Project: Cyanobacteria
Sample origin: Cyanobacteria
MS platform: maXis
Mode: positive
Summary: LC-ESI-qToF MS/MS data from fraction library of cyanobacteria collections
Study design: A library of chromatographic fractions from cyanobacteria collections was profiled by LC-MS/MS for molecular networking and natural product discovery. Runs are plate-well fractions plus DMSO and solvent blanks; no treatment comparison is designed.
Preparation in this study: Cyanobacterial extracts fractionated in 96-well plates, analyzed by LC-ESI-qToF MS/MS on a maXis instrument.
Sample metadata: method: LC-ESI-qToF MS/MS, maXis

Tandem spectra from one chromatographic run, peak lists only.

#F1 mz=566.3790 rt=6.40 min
mz,intensity
171.1147,13
292.1533,16
408.9846,13
419.2061,13
494.3219,47
499.6748,13
563.3275,16
564.3316,47
564.3646,49
566.3791,100

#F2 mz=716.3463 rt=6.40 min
mz,intensity
176.0736,8
288.1553,22
375.2505,36
376.2502,9
388.2108,18
501.2902,11
544.3012,8
648.3577,100
649.3632,58
650.3701,14

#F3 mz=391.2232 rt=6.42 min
mz,intensity
90.0030,5
167.0391,5
245.1702,6
298.1299,5
323.0979,5
326.2767,7
352.4019,6
358.3101,12
372.7149,5
391.2252,100

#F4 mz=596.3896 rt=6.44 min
mz,intensity
188.1052,7
280.1555,11
352.2081,9
371.1797,8
514.2984,8
523.0212,8
524.3447,12
526.3445,8
593.3276,9
596.3921,100

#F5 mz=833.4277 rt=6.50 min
mz,intensity
53.0261,4
132.9953,5
292.9398,4
355.2056,4
375.2497,100
376.2513,21
377.2529,6
478.2865,6
790.3159,5
833.4238,22

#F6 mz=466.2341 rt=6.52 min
mz,intensity
134.0953,62
180.9987,35
219.0965,100
220.0982,21
244.9729,47
246.9690,23
247.9689,16
248.9638,13
463.3026,38
464.3057,50

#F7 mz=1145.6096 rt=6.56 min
mz,intensity
364.1240,10
641.3091,11
648.3597,100
648.6276,10
649.3609,45
650.3527,14
652.4396,10
827.8216,10
834.9601,9
837.0834,9

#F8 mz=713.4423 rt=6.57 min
mz,intensity
274.1393,14
375.2498,10
387.2261,16
487.2765,23
488.2768,9
600.3523,10
601.3582,8
648.3638,10
649.3569,13
713.4436,100

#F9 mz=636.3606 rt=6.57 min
mz,intensity
196.1301,13
218.1141,10
283.1652,6
376.2110,28
377.2060,8
449.5468,6
570.3231,8
633.3608,8
634.3532,7
636.3578,100

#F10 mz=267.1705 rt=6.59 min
mz,intensity
109.1011,7
143.0783,8
156.8792,7
160.0432,8
191.1801,7
193.0697,7
209.1908,8
238.0867,20
248.1270,9
267.1720,100

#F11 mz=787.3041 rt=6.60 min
mz,intensity
155.0664,18
197.0786,38
329.1561,27
523.2850,26
723.3065,39
724.3162,15
725.3036,31
726.3088,22
785.3079,77
787.3066,100

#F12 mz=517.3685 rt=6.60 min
mz,intensity
143.0714,11
215.1479,12
259.1018,11
261.1142,12
276.0671,13
336.6811,11
420.3115,11
495.9942,13
503.2629,11
517.3679,100

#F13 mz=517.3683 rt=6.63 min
mz,intensity
105.0750,28
165.1642,27
263.1247,37
270.3214,40
355.1644,31
358.2126,32
448.2187,36
500.2823,36
510.7641,29
517.3735,100

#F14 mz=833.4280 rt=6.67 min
mz,intensity
375.2487,23
376.2500,6
388.2038,2
448.2025,2
482.3052,2
483.3241,3
585.3021,2
719.8828,2
830.4550,3
833.4301,100

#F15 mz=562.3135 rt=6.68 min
mz,intensity
226.9521,11
275.1615,11
292.1601,9
323.2156,9
379.1856,11
478.3013,12
494.3208,16
559.3286,11
560.3295,43
562.3146,100

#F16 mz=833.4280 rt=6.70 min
mz,intensity
273.1516,3
375.2523,16
376.2519,4
468.2128,3
568.2631,3
572.2578,2
711.3113,3
751.5829,2
758.3969,2
833.4305,100

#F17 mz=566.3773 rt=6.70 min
mz,intensity
196.1310,16
292.1562,17
360.2483,11
488.9980,12
494.3239,21
495.3190,12
525.3082,9
544.2920,10
564.3550,26
566.3809,100

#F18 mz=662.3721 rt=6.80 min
mz,intensity
229.1165,12
232.1292,14
253.1173,13
268.1456,10
288.1603,15
312.0894,11
402.2240,25
403.2233,13
590.8411,12
662.3763,100

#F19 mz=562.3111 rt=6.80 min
mz,intensity
65.9095,12
290.1804,11
292.1525,46
293.1680,14
307.1734,16
353.9801,11
396.1239,11
503.3056,11
559.4299,10
562.3115,100

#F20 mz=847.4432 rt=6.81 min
mz,intensity
193.0696,9
253.1775,9
265.1429,10
280.1924,9
362.2276,9
389.2537,9
468.2164,10
808.0015,9
845.4027,9
847.4466,100

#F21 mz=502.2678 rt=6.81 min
mz,intensity
174.9419,11
219.0978,11
226.9437,12
288.1364,11
313.1556,13
346.1015,12
388.1867,11
425.1313,11
462.1577,11
502.2656,100

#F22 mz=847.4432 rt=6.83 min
mz,intensity
365.2413,5
477.0822,4
496.2909,4
586.2787,8
598.3289,4
641.6973,5
648.5769,4
725.3196,8
782.7699,5
847.4434,100

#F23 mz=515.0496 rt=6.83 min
mz,intensity
188.0536,35
208.9931,12
419.1192,17
477.0785,100
478.0848,25
479.0770,76
480.0780,32
513.0524,79
513.3242,12
515.0518,61

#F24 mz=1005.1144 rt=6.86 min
mz,intensity
232.0811,13
477.0759,52
479.0737,41
480.0729,18
481.0784,13
513.0525,100
514.0573,36
515.0544,72
516.0551,21
517.0443,48

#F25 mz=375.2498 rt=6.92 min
mz,intensity
147.0645,4
149.1036,7
151.0345,4
178.0618,4
203.9935,5
215.1128,4
237.1076,6
296.0848,5
354.2948,5
375.2496,100

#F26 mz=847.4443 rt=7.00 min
mz,intensity
362.2249,1
468.2090,1
469.2191,1
554.2639,1
725.3341,2
726.3376,1
772.4067,2
773.4166,1
826.4639,1
847.4465,100

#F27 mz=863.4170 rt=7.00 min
mz,intensity
221.9704,3
443.2395,3
516.3426,4
615.1276,3
741.3141,5
788.3831,4
789.4078,4
833.3445,3
861.4420,4
863.4218,100

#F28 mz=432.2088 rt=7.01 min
mz,intensity
226.9510,19
230.0964,15
240.1479,9
303.1658,9
311.2949,20
336.1489,13
362.1252,11
400.1423,9
430.3941,14
432.2104,100

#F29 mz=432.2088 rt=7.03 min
mz,intensity
124.0133,4
249.0984,4
279.1276,4
303.1090,6
311.2898,6
355.6823,4
371.1606,4
429.3208,6
430.3837,4
432.2094,100

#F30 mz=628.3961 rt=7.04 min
mz,intensity
147.0645,11
196.1331,100
218.1181,10
226.9628,14
288.9244,11
353.2244,14
394.2054,11
463.3159,15
465.7932,10
510.3371,10

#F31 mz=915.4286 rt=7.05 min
mz,intensity
432.2050,8
847.4445,100
848.4463,56
849.4457,12
850.4581,5

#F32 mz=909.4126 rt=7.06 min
mz,intensity
257.1129,18
267.1021,54
285.1124,30
468.2382,27
502.1914,20
550.2766,72
551.2864,23
847.4470,100
863.4084,45
909.4133,56

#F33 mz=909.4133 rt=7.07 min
mz,intensity
267.1007,71
285.1092,82
303.1187,38
450.2270,42
502.1873,46
550.2803,87
847.4418,100
863.4056,41
864.4057,35
909.4121,73

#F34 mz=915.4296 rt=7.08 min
mz,intensity
180.1043,4
847.4431,100
848.4507,38
849.4435,12

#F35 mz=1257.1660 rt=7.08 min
mz,intensity
432.2076,100
432.7095,62
433.2128,38
433.7214,10
434.1965,11
844.4337,47
844.9387,35
845.4387,25
845.9366,9
847.4446,9

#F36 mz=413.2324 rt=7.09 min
mz,intensity
164.1062,58
180.1005,39
234.1837,58
262.1793,26
266.1741,100
362.2307,43
375.7207,68
376.2220,51
376.7207,23
380.2389,35

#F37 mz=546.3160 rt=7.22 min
mz,intensity
226.1620,5
237.0963,7
276.0803,5
319.1856,5
415.9247,5
468.7645,6
486.2991,12
500.4897,5
527.3174,5
546.3174,100

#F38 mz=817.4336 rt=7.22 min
mz,intensity
134.0970,9
192.1086,7
283.2222,7
538.2686,7
556.2621,7
695.3299,10
696.3397,8
717.9292,8
814.4633,8
817.4315,100

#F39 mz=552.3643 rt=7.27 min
mz,intensity
128.0707,9
196.0790,8
206.0756,22
278.1352,32
418.2171,8
418.8808,10
436.2018,11
549.3720,17
550.3546,41
552.3658,100

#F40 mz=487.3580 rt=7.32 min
mz,intensity
185.0415,8
212.1140,8
293.2123,8
318.1162,8
328.1146,8
339.2654,8
365.1843,8
440.2281,9
442.2056,9
487.3582,100

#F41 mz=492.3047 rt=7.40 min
mz,intensity
156.1346,7
288.9155,16
378.2809,8
379.2768,8
424.8945,8
425.3526,6
489.3192,20
490.2656,7
490.3130,23
492.3056,100

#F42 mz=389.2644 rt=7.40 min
mz,intensity
53.0768,6
207.1572,7
221.1732,9
251.1877,6
262.1758,100
263.1783,11
275.1417,5
276.1917,5
374.3034,8
389.2605,13

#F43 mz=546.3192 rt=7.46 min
mz,intensity
147.0813,12
187.0706,11
243.1736,12
271.0506,12
302.0829,11
330.0655,18
350.8940,11
462.2133,11
544.2883,35
546.3170,100

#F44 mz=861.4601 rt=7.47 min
mz,intensity
226.9473,1
416.2420,1
462.2173,1
468.2145,2
600.2862,1
739.3497,3
740.3568,2
786.4268,1
841.4688,1
861.4608,100

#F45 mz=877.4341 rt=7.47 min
mz,intensity
281.1158,2
288.9138,2
438.1842,3
501.1216,2
604.2970,2
678.3784,3
739.3327,3
755.3201,3
875.4024,3
877.4349,100

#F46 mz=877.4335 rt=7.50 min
mz,intensity
226.9523,2
481.2304,1
510.1115,1
555.2057,1
727.2579,1
755.3124,2
808.7468,1
820.3994,2
875.4567,1
877.4346,100

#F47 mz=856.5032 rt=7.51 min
mz,intensity
194.1237,15
262.1830,23
402.2364,12
482.2276,13
486.2773,14
739.3547,13
786.4127,15
839.4796,100
840.4808,33
853.5439,14

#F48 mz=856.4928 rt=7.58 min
mz,intensity
155.1019,59
226.9479,75
353.0895,60
420.2541,58
492.3052,60
605.2369,52
624.2881,52
710.4191,63
791.8607,65
839.4753,100

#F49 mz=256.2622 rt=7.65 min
mz,intensity
109.1011,6
137.0956,4
145.1856,5
146.0958,4
178.9988,4
213.9235,8
213.9468,5
248.1394,4
254.1157,4
256.2634,100

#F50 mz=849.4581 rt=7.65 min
mz,intensity
283.0915,9
375.2896,9
497.2890,11
579.8633,10
682.3239,9
695.2823,10
809.9907,10
828.5490,11
847.4418,31
849.4584,100

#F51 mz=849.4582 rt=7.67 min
mz,intensity
132.0856,4
224.1312,4
288.9172,4
468.2133,4
586.2831,4
709.3286,4
725.3295,5
808.0070,5
847.4521,26
849.4624,100

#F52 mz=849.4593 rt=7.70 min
mz,intensity
226.9526,2
468.2081,2
568.2585,1
601.3251,1
725.3348,4
726.3305,1
774.4307,1
828.4903,1
847.4481,3
849.4617,100

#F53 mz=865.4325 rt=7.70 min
mz,intensity
226.9542,4
314.1742,3
725.3154,3
743.2941,3
790.3986,3
861.4578,13
861.6906,2
862.4664,8
863.4633,6
865.4359,100

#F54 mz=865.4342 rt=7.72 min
mz,intensity
226.9534,2
484.1851,2
603.2542,2
741.3101,3
790.4003,2
791.3952,2
861.4668,3
862.4713,3
863.4440,4
865.4358,100

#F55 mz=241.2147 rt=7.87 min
mz,intensity
97.9892,10
107.9648,11
109.0968,9
131.0037,13
164.0661,12
203.1074,10
206.2079,9
211.0254,9
217.0375,13
241.2166,100

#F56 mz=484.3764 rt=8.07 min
mz,intensity
117.0710,18
131.0864,11
183.1163,8
412.3195,22
466.3690,100
467.3668,29
479.3466,9
482.2966,11
482.5374,17
484.3754,27

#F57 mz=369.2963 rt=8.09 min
mz,intensity
91.9887,5
122.0551,4
228.2376,5
289.1404,4
310.3058,4
327.2280,18
328.2362,5
345.2466,7
350.7560,4
369.2963,100

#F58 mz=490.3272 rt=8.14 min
mz,intensity
135.0852,5
288.9247,5
301.1729,5
386.1860,3
403.7297,4
424.9005,6
472.7946,4
487.3518,4
488.3184,4
490.3302,100

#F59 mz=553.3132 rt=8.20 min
mz,intensity
129.0557,10
189.0835,12
249.1152,9
376.1652,9
418.8712,9
529.6640,10
533.6609,11
537.0361,9
551.4060,12
553.3084,100

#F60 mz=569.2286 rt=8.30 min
mz,intensity
148.1210,10
226.9540,25
294.9396,9
362.9299,19
372.1233,10
398.2299,9
430.9112,18
530.5209,12
567.2934,11
569.2291,100
